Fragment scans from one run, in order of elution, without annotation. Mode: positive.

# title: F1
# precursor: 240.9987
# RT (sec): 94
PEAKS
59.9955 59
134.9396 60
154.0275 67
162.9722 999
164.0869 61
164.9706 90
165.0966 59
165.9610 56
167.9773 56
174.9538 61
177.0874 63
179.9754 73
180.9809 467
185.0654 61
198.9907 147
204.0799 65
225.1934 68
227.0820 75

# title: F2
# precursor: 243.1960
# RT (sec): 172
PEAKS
70.0742 414
105.0710 999
124.0257 407
128.0701 474
139.0300 400
148.0472 422
161.1149 444
162.9728 851
167.1032 718
168.0469 414
168.0830 414
169.0217 444
173.9337 414
180.9826 651
182.9917 414
200.1918 437
241.1037 748
241.2027 718

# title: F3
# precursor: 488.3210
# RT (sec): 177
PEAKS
109.1031 604
124.0788 662
125.0585 604
154.9972 592
173.0999 709
174.0308 639
197.0893 836
217.1015 604
245.1483 592
283.0867 604
320.8143 592
371.3931 627
372.1672 616
381.1179 592
389.1248 604
414.2701 999
470.2805 685
471.2240 616

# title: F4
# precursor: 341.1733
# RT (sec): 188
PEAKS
123.0260 478
153.0954 486
167.0475 469
173.1290 495
184.8761 486
212.0465 478
213.0694 504
234.1485 460
238.2135 486
240.2307 816
252.0795 513
263.1277 721
264.1280 478
265.0966 747
298.8538 999
299.1111 678
300.1147 669
339.1082 486

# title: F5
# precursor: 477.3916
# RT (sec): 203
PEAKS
158.0780 999
161.1173 718
163.1066 718
181.1225 765
207.0818 749
247.0890 780
298.1089 858
300.9472 796
329.1272 890
336.0708 811
336.8886 718
357.0847 921
359.1374 796
361.1544 718
362.0930 765
375.1329 780
418.2914 718
425.7546 780

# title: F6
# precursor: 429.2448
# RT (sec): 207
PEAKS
151.0791 999
176.0691 731
205.2615 633
238.0720 682
263.0636 621
267.1565 682
322.1562 633
336.8195 865
358.9341 621
367.9073 646
369.1376 633
371.1747 731
381.1298 682
384.8873 987
392.1737 658
413.2406 658
426.3297 646
427.1931 719

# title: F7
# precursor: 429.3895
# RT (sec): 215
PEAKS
79.0819 429
116.0709 999
133.0940 446
216.2491 479
226.9530 487
242.1324 462
288.9336 470
300.0368 438
322.8677 438
352.2796 751
362.7301 553
363.0486 429
370.2896 859
372.1111 479
385.2012 710
387.2161 578
394.9576 438
401.7129 429

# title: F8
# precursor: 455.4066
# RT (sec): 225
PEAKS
113.9563 117
116.0679 176
121.0690 103
138.0952 103
154.1264 129
184.0380 101
201.0461 125
275.1236 103
289.1637 129
320.2195 113
322.3422 111
329.0446 105
372.0804 105
379.3186 123
396.3111 125
420.2047 111
421.3396 129
453.1636 999

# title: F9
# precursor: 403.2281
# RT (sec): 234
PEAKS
109.0274 129
117.0299 212
124.0523 134
229.1260 224
231.1006 155
252.0856 150
253.0647 136
260.1319 308
286.1761 131
288.1286 222
319.0986 138
357.1667 999
358.1752 236
359.8511 134
361.1588 141
369.1951 203
401.1776 148
401.2174 217

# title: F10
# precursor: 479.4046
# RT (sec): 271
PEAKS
214.0216 70
231.1096 68
292.9155 69
297.3262 85
331.0802 72
333.9728 69
351.1003 79
368.2013 70
392.3039 66
417.2950 99
420.3064 999
421.3103 373
422.3281 68
426.0056 69
447.8449 66
476.2928 75
477.2850 135
477.3837 86

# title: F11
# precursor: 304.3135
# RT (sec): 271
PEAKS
91.0564 491
92.0561 526
122.8670 464
123.0766 446
124.0856 455
134.0601 589
156.1442 428
161.0947 482
172.0829 955
180.9780 428
181.1044 500
189.1517 535
212.2374 999
227.1839 446
233.0744 482
264.1300 446
292.0577 464
302.2148 678

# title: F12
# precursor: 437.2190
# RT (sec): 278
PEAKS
142.9377 999
144.9853 250
147.0442 246
153.0487 246
194.0393 258
206.1268 317
211.1463 254
247.1298 440
252.0829 288
257.1111 254
340.3922 271
350.6759 254
366.7827 233
373.4066 262
384.1556 250
395.9530 377
403.2404 237
414.1968 241

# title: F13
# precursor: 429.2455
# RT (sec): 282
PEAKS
179.1088 188
215.0276 185
221.9231 208
289.8920 179
299.7820 179
302.1472 193
305.1357 214
307.7777 193
309.0955 185
342.1775 296
345.1701 193
369.1669 249
377.0381 196
383.1814 999
385.1836 293
391.1811 188
427.2097 179
427.2878 173

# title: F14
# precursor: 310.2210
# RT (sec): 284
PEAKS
149.0922 999
150.0970 268
166.0953 244
167.0998 69
181.0849 99
185.0952 72
195.0981 249
207.0987 353
208.1041 129
230.9658 69
235.1275 142
247.8941 65
256.2073 65
267.1697 75
287.9196 67
291.1896 231
292.1916 104
308.1464 65

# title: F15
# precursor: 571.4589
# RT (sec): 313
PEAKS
123.1229 305
161.0238 250
252.0789 240
261.2169 290
263.1086 245
278.1455 240
297.3362 250
309.0844 250
309.2348 300
380.3139 999
381.3179 250
409.0511 290
422.2301 290
430.5111 265
485.7998 260
491.8503 245
506.0901 285
513.4688 275

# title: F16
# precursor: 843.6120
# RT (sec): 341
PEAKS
193.0813 153
199.0669 216
233.1142 270
234.1147 208
245.1127 132
273.1445 340
274.1507 169
327.1953 100
361.1929 112
385.1940 123
386.1966 272
431.2409 999
432.2449 353
432.3144 97
433.2415 307
639.7432 106
770.4644 97
841.5444 100

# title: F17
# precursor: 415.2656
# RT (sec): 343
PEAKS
141.0224 203
192.1111 208
193.0799 213
227.1037 999
233.1132 786
248.1350 272
269.1509 581
273.1427 363
288.1690 280
289.1395 246
326.1868 280
329.1695 275
335.2235 342
336.2243 198
367.1859 454
369.2028 413
397.2342 421
413.2277 648

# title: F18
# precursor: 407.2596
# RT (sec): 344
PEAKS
135.0414 89
137.0566 68
184.0727 71
195.0999 123
206.1228 70
207.0986 999
208.1012 175
209.1113 77
247.1282 267
249.1459 135
260.1355 113
261.1461 777
278.1470 83
301.1392 158
319.1509 238
343.1803 76
373.2358 245
405.2001 115

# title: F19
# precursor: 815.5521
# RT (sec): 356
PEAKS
133.0825 257
146.0344 209
193.0836 231
221.1142 201
257.1670 262
273.1515 297
290.1527 244
331.1708 257
346.1613 201
405.2225 999
406.2280 458
407.2351 305
422.2061 214
431.2408 576
432.2446 619
596.6907 209
738.4354 218
813.2037 244

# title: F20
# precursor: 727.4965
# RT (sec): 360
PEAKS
174.0624 874
272.8700 687
295.2022 796
302.1227 765
316.0377 812
317.2064 718
319.1505 999
329.0842 796
341.1767 733
341.2611 733
381.1998 749
398.0448 702
434.6926 781
447.6980 702
477.0881 702
639.0984 749
641.3533 749
723.5139 749

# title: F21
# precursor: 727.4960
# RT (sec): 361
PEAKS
142.0239 786
163.0762 754
165.0187 802
187.1587 884
217.0809 786
279.0958 868
286.9913 836
313.1878 802
386.8393 852
405.2041 770
411.2199 802
431.2471 819
432.2392 852
513.7036 802
540.0897 967
697.7553 999
715.7769 802
725.3918 786

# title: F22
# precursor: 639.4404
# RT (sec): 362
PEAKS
120.8718 999
127.0383 762
166.0737 779
169.0804 779
244.1259 762
256.2994 745
275.0639 847
301.1373 762
372.8098 745
384.7986 864
406.0620 864
454.2150 813
463.8092 847
496.0262 762
498.2007 779
536.3127 779
575.5141 830
602.9067 779

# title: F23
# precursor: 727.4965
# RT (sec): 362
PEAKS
121.9969 683
187.0769 736
218.1319 670
286.1522 762
313.1742 644
321.1584 710
341.1910 670
351.1409 683
397.2307 999
401.1675 631
489.1482 618
501.1233 618
502.0282 710
581.6224 657
641.3526 618
663.1440 618
723.5076 762
724.5063 683

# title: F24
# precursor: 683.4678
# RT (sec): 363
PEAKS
164.9086 624
185.1166 534
186.0791 534
253.0088 545
275.0340 534
286.1791 522
344.2418 500
344.8661 591
351.0514 704
357.8410 556
361.2186 534
373.2354 999
377.9228 556
430.9365 522
473.2219 568
497.0504 522
680.4846 545
681.4898 579

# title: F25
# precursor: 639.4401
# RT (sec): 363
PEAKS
144.0901 814
159.0022 796
161.0946 814
171.0634 851
195.0937 796
232.9344 888
253.0690 814
274.1435 869
279.9841 906
303.1748 814
327.1766 851
371.0363 833
376.1952 869
439.0726 906
457.2357 851
483.1362 962
537.1562 999
603.0073 962

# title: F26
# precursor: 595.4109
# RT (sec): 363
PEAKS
116.9350 725
180.1167 741
201.0891 934
217.1013 660
237.1391 999
256.9848 677
269.1443 870
300.9196 838
327.2018 741
348.6613 725
357.2990 741
416.9667 934
455.3820 660
460.0147 805
467.3046 693
542.9841 693
565.0999 677
580.4374 677

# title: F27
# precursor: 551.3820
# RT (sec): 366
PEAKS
155.0791 688
186.0820 819
201.1646 753
235.0963 721
239.0926 753
275.1432 999
277.1806 917
284.1795 705
307.1003 705
308.1790 705
341.2023 753
348.0673 835
410.1633 787
422.1364 705
431.0278 721
434.0164 737
443.1529 688
503.2344 835

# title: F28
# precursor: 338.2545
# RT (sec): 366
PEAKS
111.1193 162
121.0623 155
141.0684 133
143.9231 133
145.1027 133
149.0931 999
155.0853 228
177.1138 142
211.1313 130
235.1277 209
243.2746 128
249.1478 133
263.1591 184
296.1691 137
302.2319 130
310.2825 137
319.2271 228
320.2243 174

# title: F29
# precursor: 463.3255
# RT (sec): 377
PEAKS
123.1234 349
127.0410 381
155.0027 397
162.1149 357
165.0525 365
193.0787 373
229.0333 357
240.0669 349
252.0895 341
269.1716 357
337.1631 603
373.1725 444
377.1913 650
396.8556 412
403.1666 397
421.2672 397
460.4041 999
461.7985 373

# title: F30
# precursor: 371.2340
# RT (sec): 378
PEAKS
119.0751 765
123.1190 749
145.1031 999
153.0686 889
155.0944 749
182.0646 842
184.1249 920
202.0554 780
218.1034 765
225.1163 827
255.1259 796
275.1804 811
279.0835 765
293.1174 765
307.1676 749
316.2155 749
331.1938 749
368.1642 811

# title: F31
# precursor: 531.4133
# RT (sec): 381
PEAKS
139.1123 684
142.1642 903
179.0583 753
217.0814 739
219.9293 794
232.1428 698
237.1305 849
241.2027 657
326.1917 602
355.1663 602
359.2261 589
387.2355 616
395.2151 616
423.2419 616
433.2089 684
439.2573 999
446.3688 698
523.2169 807

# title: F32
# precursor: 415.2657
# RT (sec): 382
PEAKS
109.1032 126
162.1271 118
207.0980 274
221.1132 158
224.9843 114
232.1445 136
233.1104 136
287.1275 177
319.2214 175
337.2311 999
338.2318 236
339.2368 179
344.1868 116
367.1814 288
368.1933 158
373.1961 162
399.2547 165
413.2239 526

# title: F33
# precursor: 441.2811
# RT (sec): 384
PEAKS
113.0019 306
178.0869 337
212.0690 350
219.0943 556
220.1174 381
227.0784 375
227.1052 475
229.0729 999
230.1238 306
247.1481 306
259.1217 481
267.1364 443
283.2202 387
353.2027 556
354.1942 481
371.2028 387
374.9259 325
439.2393 443

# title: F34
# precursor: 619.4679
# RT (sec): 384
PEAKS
114.1261 649
171.0997 999
175.1456 716
180.0818 716
225.0376 649
239.0706 832
248.1473 699
261.8732 666
279.2284 699
294.2312 733
345.1985 899
350.9727 683
353.1686 766
392.2005 683
418.7035 899
449.2523 932
478.5575 699
617.4626 749

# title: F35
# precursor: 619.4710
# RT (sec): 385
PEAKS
105.0683 878
109.1071 723
133.0868 740
193.0831 827
236.1193 654
275.1624 775
286.3116 689
327.1906 896
338.0399 947
361.1236 689
375.1069 706
411.7359 999
566.1312 930
571.1858 689
572.7804 654
584.5486 878
616.3342 723
617.6344 689

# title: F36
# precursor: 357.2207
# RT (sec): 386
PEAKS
109.1033 111
137.1217 87
141.0722 87
143.0844 129
167.0680 103
177.0556 87
193.1031 103
195.0801 85
201.1365 94
204.8598 87
217.0812 85
219.0975 85
249.1397 105
256.1213 85
263.0541 91
317.2148 105
318.1607 89
355.2800 999

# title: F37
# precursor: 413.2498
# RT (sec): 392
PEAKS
192.1107 733
193.0782 763
229.1164 359
232.1299 384
233.1146 712
235.1348 384
244.1022 400
269.1518 671
287.1124 518
289.1396 400
327.1551 999
329.1804 415
337.2322 712
373.1980 338
375.1956 415
398.2389 579
410.2733 415
411.2051 584

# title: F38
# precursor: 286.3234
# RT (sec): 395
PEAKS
107.0672 652
129.0655 639
145.1124 652
167.0809 624
173.1552 569
187.1181 541
207.0764 639
211.1452 597
219.2331 722
226.9202 611
233.0321 527
247.2428 541
267.9837 597
282.9733 486
284.2971 999

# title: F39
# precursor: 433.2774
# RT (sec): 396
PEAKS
192.1086 158
193.0833 484
194.0869 170
215.1064 128
232.1419 163
233.1121 190
245.1134 235
247.1297 999
273.1444 618
287.1593 344
305.1343 573
345.1654 293
346.1681 135
385.1980 732
386.2007 219
399.2484 465
400.2523 191
431.2394 822

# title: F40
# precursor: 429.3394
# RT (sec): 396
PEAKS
149.1049 133
180.0047 146
181.0790 182
193.0818 317
205.0879 224
230.1212 182
233.1089 179
245.1195 281
247.1280 326
261.1422 230
273.1451 166
287.1592 140
293.1266 179
305.1284 290
345.1613 261
385.1966 999
386.1966 272
399.2504 252

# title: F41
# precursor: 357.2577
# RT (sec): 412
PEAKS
113.0593 58
119.0886 48
143.0791 44
169.1116 62
189.1354 49
229.8195 42
239.0927 51
241.0695 53
252.1836 50
256.0257 55
271.2123 49
290.1290 42
299.1361 44
313.2205 44
315.1594 46
315.3092 50
317.2175 47
355.2812 999

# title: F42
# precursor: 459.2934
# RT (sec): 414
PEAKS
178.0961 156
207.0991 153
217.1192 116
218.1028 109
218.1276 119
219.0987 392
247.1295 154
259.1306 999
260.1295 430
275.1212 102
287.1609 391
313.1736 296
314.1806 144
349.1806 105
371.1811 518
372.1805 203
425.2622 196
457.3479 493

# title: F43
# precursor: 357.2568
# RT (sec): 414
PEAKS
119.0843 65
127.8877 58
134.0993 52
149.9958 65
154.0843 61
167.0705 129
234.0630 52
256.1021 57
259.1497 63
282.1634 65
300.2032 57
315.2314 58
317.2082 80
329.6874 54
355.1208 52
355.2813 999
355.3305 58
355.4171 59

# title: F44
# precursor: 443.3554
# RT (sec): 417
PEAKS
149.1341 373
219.0923 999
239.1818 410
247.9972 403
273.1823 425
274.1513 447
287.2004 470
289.1668 373
291.0822 380
315.1557 962
331.1984 567
334.1801 388
356.1904 537
374.2023 425
385.1736 388
421.0860 462
440.3725 514
441.2653 694

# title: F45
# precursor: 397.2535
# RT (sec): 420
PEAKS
107.0962 662
121.1020 722
147.0804 638
171.0769 734
181.1230 758
199.0703 650
223.0752 734
227.8027 626
267.1636 650
268.9493 650
269.0244 722
280.7382 650
297.1930 626
304.2094 650
335.0291 722
347.7043 782
355.7865 638
394.2560 999

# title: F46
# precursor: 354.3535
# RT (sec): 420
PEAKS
139.9209 871
175.1027 817
193.1227 817
215.1416 817
223.1257 945
231.1373 781
234.0330 871
246.0834 853
264.0982 871
265.1018 908
275.2297 999
305.1266 799
306.0590 926
320.1773 835
321.1646 817
331.3055 963
335.1931 871
337.0029 781

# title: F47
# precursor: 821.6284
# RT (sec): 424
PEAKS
207.0613 272
245.1464 297
334.3102 328
357.2405 507
380.3133 901
398.1747 277
431.2343 507
439.3879 999
440.3927 415
445.3037 277
455.3808 451
511.4299 318
555.4133 348
567.4343 338
568.4443 297
690.0939 272
774.5349 353
819.5726 912

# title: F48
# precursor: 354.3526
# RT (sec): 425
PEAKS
47.9605 884
138.0644 999
142.0782 704
155.1084 851
161.1373 983
173.0472 753
174.0829 868
200.9157 721
209.0882 786
220.9341 769
235.8562 721
239.1812 884
267.1330 884
309.2518 884
310.6955 884
311.1974 786
315.1917 802
323.3747 721

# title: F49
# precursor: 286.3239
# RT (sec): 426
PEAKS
67.0077 136
144.0302 149
163.1749 136
177.1636 146
185.1244 143
207.0957 266
209.1113 178
226.1358 156
229.1253 152
232.0388 159
244.9345 139
246.1477 175
246.9571 143
247.1292 165
247.1636 139
268.3003 230
284.2856 136
284.3276 999

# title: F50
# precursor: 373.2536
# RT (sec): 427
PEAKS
151.0721 16
206.1263 57
207.1292 17
209.1112 26
219.1336 22
232.1420 14
245.1503 709
246.1527 88
249.1447 30
285.1818 40
286.1896 999
287.1924 165
288.2002 21
303.1913 87
304.1967 28
318.1792 35
327.1926 26
355.2222 27

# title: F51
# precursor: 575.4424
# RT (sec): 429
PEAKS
140.0673 547
164.9112 488
173.0842 583
192.0891 619
207.1018 488
218.0790 523
221.1228 488
226.9501 999
256.2547 583
263.1279 512
317.2485 500
358.2289 595
374.2368 523
421.7190 535
508.7532 606
535.4186 500
541.7605 512
573.3434 583

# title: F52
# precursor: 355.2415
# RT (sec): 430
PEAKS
173.0214 603
177.0872 423
178.0553 495
183.1209 441
185.1113 414
199.0313 459
221.1555 423
245.1491 702
262.2249 423
273.9164 468
292.7110 459
297.1476 549
299.2087 450
321.2387 468
337.2274 999
338.3260 432
348.1044 441
353.2664 648

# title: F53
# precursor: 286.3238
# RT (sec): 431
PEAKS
105.0707 272
124.1123 209
124.9563 225
140.9564 214
157.1033 225
159.1179 272
160.1263 246
173.1552 235
180.0930 225
198.1108 293
201.0857 246
220.9316 277
232.0123 272
247.1739 230
268.3072 220
279.9313 293
284.2963 764
284.3285 999

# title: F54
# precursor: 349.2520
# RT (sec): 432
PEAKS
115.0510 110
117.0407 123
141.0746 135
143.0221 116
152.0775 137
215.1443 194
231.1703 110
248.1747 999
254.9124 114
265.1771 119
275.1549 214
289.1744 269
291.2033 141
299.1722 137
304.8933 146
319.1805 114
324.8162 121
347.1437 114

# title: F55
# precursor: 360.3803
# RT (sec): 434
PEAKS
107.0487 360
129.0704 341
153.0929 329
157.0135 335
169.0678 317
177.0663 335
227.0594 323
237.0783 347
242.1215 329
244.1200 329
249.0796 432
260.1345 317
263.1478 609
265.1988 311
268.2952 999
300.8857 347
358.2445 518
358.8477 317

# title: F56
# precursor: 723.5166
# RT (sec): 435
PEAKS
206.1263 54
235.1299 18
245.1466 20
246.1571 74
247.1293 85
263.1614 19
275.1569 24
286.1524 16
287.1609 161
288.1654 25
327.1907 47
355.2225 46
356.2304 18
371.2205 16
373.2354 999
374.2387 199
375.2409 43
721.4809 18

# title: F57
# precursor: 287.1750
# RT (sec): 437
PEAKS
141.1665 386
167.1114 405
173.1365 999
176.9679 396
185.1138 524
220.9274 405
222.9704 386
231.0729 346
233.2230 435
245.1436 435
268.3019 356
269.3173 415

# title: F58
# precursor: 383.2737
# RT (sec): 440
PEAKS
100.0739 705
133.0228 999
143.1053 721
145.0643 901
155.0890 786
179.0287 983
195.1134 721
214.8990 721
263.0378 688
276.9952 803
281.1680 721
288.2843 868
329.2539 885
336.8159 737
339.2201 688
341.1914 918
363.2153 737
369.2447 688

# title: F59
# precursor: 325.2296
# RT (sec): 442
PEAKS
109.0990 600
128.9907 529
143.0838 540
145.0187 529
147.1163 505
165.0212 517
167.1244 505
182.1660 587
183.1425 623
213.1228 553
221.1880 999
249.1866 505
263.1700 623
276.1808 634
282.8959 505
289.2548 517
304.2488 529
307.2715 600

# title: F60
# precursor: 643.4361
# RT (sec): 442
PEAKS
131.0878 47
150.9650 43
191.1057 43
199.2467 44
231.7726 53
287.1228 44
293.1436 48
321.2316 42
329.0190 46
341.1774 999
342.1822 305
345.2119 41
354.1424 39
359.1883 226
362.2864 40
441.2397 44
516.3188 39
641.4651 51

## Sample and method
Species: Cyanobacteria
Acquired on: maXis
Preparation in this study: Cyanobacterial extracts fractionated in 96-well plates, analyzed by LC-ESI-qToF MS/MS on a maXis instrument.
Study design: A library of chromatographic fractions from cyanobacteria collections was profiled by LC-MS/MS for molecular networking and natural product discovery. Runs are plate-well fractions plus DMSO and solvent blanks; no treatment comparison is designed.
Method: LC-ESI-qToF MS/MS, maXis
Dataset: Cyanobacteria
